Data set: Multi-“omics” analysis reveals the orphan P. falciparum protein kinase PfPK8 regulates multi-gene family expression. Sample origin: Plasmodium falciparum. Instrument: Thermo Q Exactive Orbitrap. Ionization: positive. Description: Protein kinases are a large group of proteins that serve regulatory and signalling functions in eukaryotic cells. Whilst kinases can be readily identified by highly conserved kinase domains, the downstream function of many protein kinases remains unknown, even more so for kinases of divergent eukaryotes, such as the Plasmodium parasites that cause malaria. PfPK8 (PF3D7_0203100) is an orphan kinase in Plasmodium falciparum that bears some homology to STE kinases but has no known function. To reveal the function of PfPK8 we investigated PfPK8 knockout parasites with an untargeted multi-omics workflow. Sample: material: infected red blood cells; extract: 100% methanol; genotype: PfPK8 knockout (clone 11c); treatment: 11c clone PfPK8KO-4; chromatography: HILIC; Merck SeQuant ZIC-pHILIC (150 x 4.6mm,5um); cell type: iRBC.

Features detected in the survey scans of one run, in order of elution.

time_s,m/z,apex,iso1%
806,244.174,1.2e5,-
806,226.180,1.2e5,-
807,220.093,1.6e5,-
807,340.193,1.1e5,-
808,677.134,2.3e5,-
808,479.272,2.0e5,-
809,392.033,2.2e5,-
809,789.617,1.5e5,-
809,277.731,1.5e5,-
809,150.027,1.1e5,-
810,571.309,2.0e5,23
810,269.074,1.9e5,-
810,285.048,1.3e5,-
811,348.000,1.6e5,-
812,386.026,4.0e5,-
812,87.016,1.6e5,-
812,409.138,1.3e5,-
812,597.111,1.2e5,-
812,682.518,1.2e5,-
813,655.154,5.6e5,32
813,717.115,5.2e5,27
813,426.048,5.2e5,27
813,250.048,4.2e5,-
813,1042.196,3.5e5,40
813,97.029,3.1e5,-
813,247.128,3.0e5,-
813,134.027,2.8e5,-
813,220.082,2.1e5,-
813,560.161,2.1e5,-
813,342.166,2.0e5,-
813,274.187,2.0e5,-
813,136.056,2.0e5,-
813,351.250,1.9e5,-
813,237.064,1.8e5,-
813,1064.172,1.7e5,-
813,177.623,1.3e5,-
814,732.191,3.7e5,27
814,235.172,1.7e5,-
815,368.145,1.2e5,-
816,348.115,4.1e5,-
816,112.050,2.1e5,-
816,157.086,1.1e5,-
817,387.124,1.1e6,19
817,559.158,8.9e5,-
817,144.982,7.8e5,-
817,407.110,3.4e5,-
817,316.150,2.2e5,-
817,245.205,2.1e5,-
817,195.122,1.8e5,-
817,349.766,1.2e5,-
818,303.166,4.7e5,27
818,596.216,4.3e5,37
818,193.068,2.8e5,-
818,259.093,2.1e5,-
818,413.177,2.0e5,-
818,188.128,1.5e5,-
818,380.167,1.4e5,-
818,584.187,1.2e5,-
818,440.133,1.1e5,-
819,195.065,1.2e5,-
820,340.304,4.3e5,41
820,315.059,3.5e5,-
820,385.181,2.5e5,-
820,340.205,2.3e5,-
820,481.246,1.9e5,50
820,453.410,1.7e5,-
820,308.129,1.5e5,-
820,212.068,1.2e5,-
821,299.085,6.0e5,30
821,406.131,4.4e5,14
821,422.106,2.1e5,-
821,593.245,1.9e5,39
821,347.249,1.8e5,-
821,479.199,1.7e5,-
821,522.277,1.6e5,-
821,401.176,1.5e5,-
821,247.104,1.4e5,-
822,384.150,7.3e5,-
822,235.022,2.5e5,-
822,457.269,1.2e5,-
823,424.156,1.4e5,-
824,179.055,4.9e5,-
825,214.091,1.3e6,8
825,219.048,8.9e5,5
825,268.164,2.2e5,-
825,133.050,1.9e5,-
825,197.066,1.8e5,-
825,230.066,1.6e5,-
825,248.076,1.4e5,-
825,196.133,1.1e5,-
825,167.034,2.4e5,-
825,566.219,1.9e5,-
825,215.618,1.7e5,23
825,553.265,1.6e5,-
825,155.043,1.3e5,-
827,290.172,3.4e5,-
827,340.294,2.5e5,-
828,200.113,1.8e5,-
829,247.185,7.0e5,-
829,133.061,5.7e5,-
